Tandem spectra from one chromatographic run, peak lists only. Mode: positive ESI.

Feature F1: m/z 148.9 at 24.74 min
* (97.6; 1)
* (102.1; 2)
* (104.9; 2)
* (116.5; 12)
* (133.3; 1)
* (134.6; 3)
* (148.9; 100)

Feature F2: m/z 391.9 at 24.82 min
* (112.6; 7)
* (148.9; 66)
* (162.9; 5)
* (166.7; 25)
* (180.6; 6)
* (259.0; 5)
* (260.3; 58)
* (278.6; 100)

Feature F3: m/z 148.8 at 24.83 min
* (72.8; 3)
* (90.6; 2)
* (116.6; 9)
* (120.5; 1)
* (132.7; 5)
* (134.4; 6)
* (148.9; 100)

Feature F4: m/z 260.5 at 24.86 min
* (91.4; 2)
* (99.1; 1)
* (135.7; 4)
* (146.9; 3)
* (166.5; 1)
* (182.9; 11)
* (184.6; 3)
* (194.9; 2)
* (196.5; 9)
* (216.9; 2)
* (225.0; 5)
* (232.6; 3)
* (242.5; 38)
* (243.7; 1)
* (260.8; 100)

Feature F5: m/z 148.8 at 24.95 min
* (72.3; 1)
* (116.6; 5)
* (130.5; 6)
* (134.7; 1)
* (148.8; 100)

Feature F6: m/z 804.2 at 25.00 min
* (300.6; 8)
* (412.9; 100)
* (413.9; 4)
* (418.5; 3)
* (568.7; 5)
* (591.0; 4)
* (692.0; 2)
* (784.0; 18)
* (804.2; 9)

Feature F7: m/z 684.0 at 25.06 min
* (284.7; 3)
* (298.3; 2)
* (342.3; 3)
* (354.7; 11)
* (358.5; 21)
* (372.4; 7)
* (386.3; 6)
* (428.8; 100)
* (444.7; 4)
* (446.0; 2)
* (449.5; 3)
* (460.4; 9)
* (666.8; 3)
* (683.9; 8)

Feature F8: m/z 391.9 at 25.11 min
* (112.5; 6)
* (148.8; 64)
* (149.8; 3)
* (162.9; 3)
* (166.6; 29)
* (258.7; 4)
* (260.3; 54)
* (278.6; 100)
* (279.7; 3)

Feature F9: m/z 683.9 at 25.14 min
* (221.1; 4)
* (222.7; 2)
* (284.7; 8)
* (312.1; 3)
* (354.8; 5)
* (358.3; 41)
* (370.6; 3)
* (372.5; 7)
* (386.2; 7)
* (386.9; 4)
* (427.8; 2)
* (428.8; 100)
* (444.5; 7)
* (446.3; 2)
* (460.5; 8)
* (666.3; 6)
* (684.1; 8)

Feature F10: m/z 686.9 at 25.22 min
* (238.8; 4)
* (354.7; 8)
* (356.8; 16)
* (358.0; 7)
* (358.6; 7)
* (359.5; 11)
* (360.2; 11)
* (361.3; 5)
* (370.8; 3)
* (374.3; 4)
* (428.8; 40)
* (429.7; 45)
* (430.8; 100)
* (431.7; 23)
* (445.7; 4)
* (446.6; 3)
* (448.1; 4)
* (462.2; 6)
* (463.1; 3)
* (668.6; 8)
* (684.8; 3)
* (686.8; 4)

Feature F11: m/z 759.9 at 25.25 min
* (266.7; 7)
* (280.8; 5)
* (282.2; 10)
* (298.6; 100)
* (299.6; 49)
* (300.5; 15)
* (312.5; 22)
* (342.0; 6)
* (354.6; 6)
* (358.3; 10)
* (359.5; 7)
* (360.4; 8)
* (428.6; 15)
* (429.6; 34)
* (430.8; 19)
* (461.5; 7)
* (502.8; 42)
* (503.7; 60)
* (504.8; 44)
* (532.8; 5)
* (741.0; 10)
* (759.9; 6)

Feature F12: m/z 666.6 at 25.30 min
* (554.7; 59)
* (582.0; 100)
* (610.0; 48)

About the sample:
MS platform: LCQ Advantage
Sample: treatment: taurolithocholic acid (TLCA); run type: medium control
Project: Biofilm inhibitor taurolithocholic acid alters colony morphology, specialized metabolism, and virulence of Pseudomonas aeruginosa
Repository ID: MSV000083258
